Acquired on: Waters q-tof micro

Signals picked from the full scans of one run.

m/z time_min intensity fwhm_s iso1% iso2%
81.070 7.61 3.3e3 3 - -
137.133 7.61 3.3e3 3 - -
271.244 7.61 2.9e3 2 - -
299.274 7.61 2.7e3 4 - -
97.101 7.61 2.3e3 4 - -
220.215 7.61 2.3e3 3 - -
119.086 7.61 2.3e3 3 - -
221.226 7.61 2.1e3 2 18 -
218.200 7.61 2.1e3 3 - -
159.117 7.61 1.9e3 3 - -
1177.005 7.61 1.3e3 4 52 -
870.755 7.62 1.1e4 14 67 -
229.196 7.62 9.8e3 3 21 -
273.258 7.62 9.0e3 3 22 -
123.117 7.62 6.1e3 3 - -
369.663 7.62 5.8e3 2 - -
285.258 7.62 3.8e3 3 31 -
369.562 7.62 3.6e3 2 - -
191.179 7.62 3.0e3 3 - -
607.486 7.62 2.7e3 3 44 24
301.289 7.62 2.0e3 3 28 -
241.197 7.62 1.8e3 2 - -
125.133 7.62 1.7e3 3 - -
69.070 7.62 1.5e3 3 - -
247.242 7.62 1.0e4 3 19 -
179.180 7.62 6.4e3 3 12 -
133.102 7.62 4.0e3 3 12 -
151.149 7.62 3.8e3 3 14 -
177.164 7.62 3.8e3 2 - -
207.211 7.62 3.6e3 3 13 -
111.117 7.62 3.5e3 3 - -
235.242 7.62 2.6e3 3 - -
107.086 7.62 2.5e3 3 - -
231.211 7.62 2.5e3 2 - -
187.148 7.62 1.9e3 3 - -
105.070 7.62 1.8e3 2 - -
217.195 7.62 8.8e3 3 - -
163.149 7.62 8.5e3 3 - -
121.102 7.62 6.9e3 3 9 -
193.196 7.62 5.8e3 3 - -
201.164 7.62 5.4e3 3 20 -
245.226 7.62 5.3e3 3 19 -
165.164 7.62 5.0e3 3 15 -
190.167 7.62 2.9e3 3 - -
569.530 7.62 2.3e3 3 - -
83.086 7.62 1.8e3 3 - -
470.434 7.62 1.4e3 3 - -
386.378 7.63 4.5e3 4 - -
737.696 7.63 2.3e3 3 42 -
1176.009 7.63 1.6e3 4 - -
314.292 7.63 1.4e3 3 - -
719.574 7.64 5.4e3 2 59 12
735.554 7.65 2.0e3 2 37 -
665.457 7.65 1.6e3 7 - -
930.790 7.66 6.0e3 3 64 -
663.454 7.67 1.0e4 15 - -
752.711 7.67 1.5e3 3 48 -
576.505 7.68 3.1e3 8 - -
998.814 7.68 2.1e3 2 53 -
726.698 7.68 1.7e3 2 42 -
888.792 7.69 3.5e3 2 - -
1000.822 7.69 1.7e3 2 - -
1034.851 7.69 1.4e3 3 69 -
863.767 7.69 1.4e3 4 - -
575.504 7.69 8.3e3 6 - -
832.747 7.70 2.0e3 1 - -
790.559 7.70 1.4e3 5 - -
936.791 7.70 1.4e3 1 - -
836.754 7.70 4.0e3 3 - -
549.485 7.70 2.1e3 3 - -
721.503 7.70 2.0e3 2 - -
815.654 7.70 6.0e3 4 56 24
577.517 7.70 3.4e3 5 41 13
603.534 7.71 5.6e3 7 43 -
1000.836 7.71 3.6e3 3 66 -
850.775 7.71 2.0e3 8 - -
1023.877 7.71 1.6e3 2 - -
972.805 7.71 4.2e3 2 54 -
601.519 7.71 2.7e3 8 51 -
837.754 7.71 1.4e3 2 - -
858.757 7.71 2.3e3 5 - -
773.665 7.72 9.0e3 2 62 19
809.733 7.72 3.4e3 2 54 -
771.716 7.72 1.4e3 1 - -
804.778 7.72 1.4e3 3 - -
789.636 7.72 2.6e3 3 66 27
859.756 7.72 1.5e3 4 - -
887.782 7.73 8.6e3 7 59 22
669.560 7.73 3.9e3 2 56 -
936.803 7.73 2.5e3 6 - -
876.792 7.73 2.1e3 4 - -
849.768 7.73 5.5e3 7 - -
664.604 7.73 3.5e3 3 64 -
974.818 7.73 8.7e3 5 75 -
867.686 7.73 7.5e3 6 63 29
970.820 7.73 7.1e3 3 60 25
996.837 7.73 5.0e3 3 73 33
549.492 7.73 1.8e3 3 - -
895.709 7.73 1.6e3 2 - -
383.367 7.74 2.3e3 2 36 -
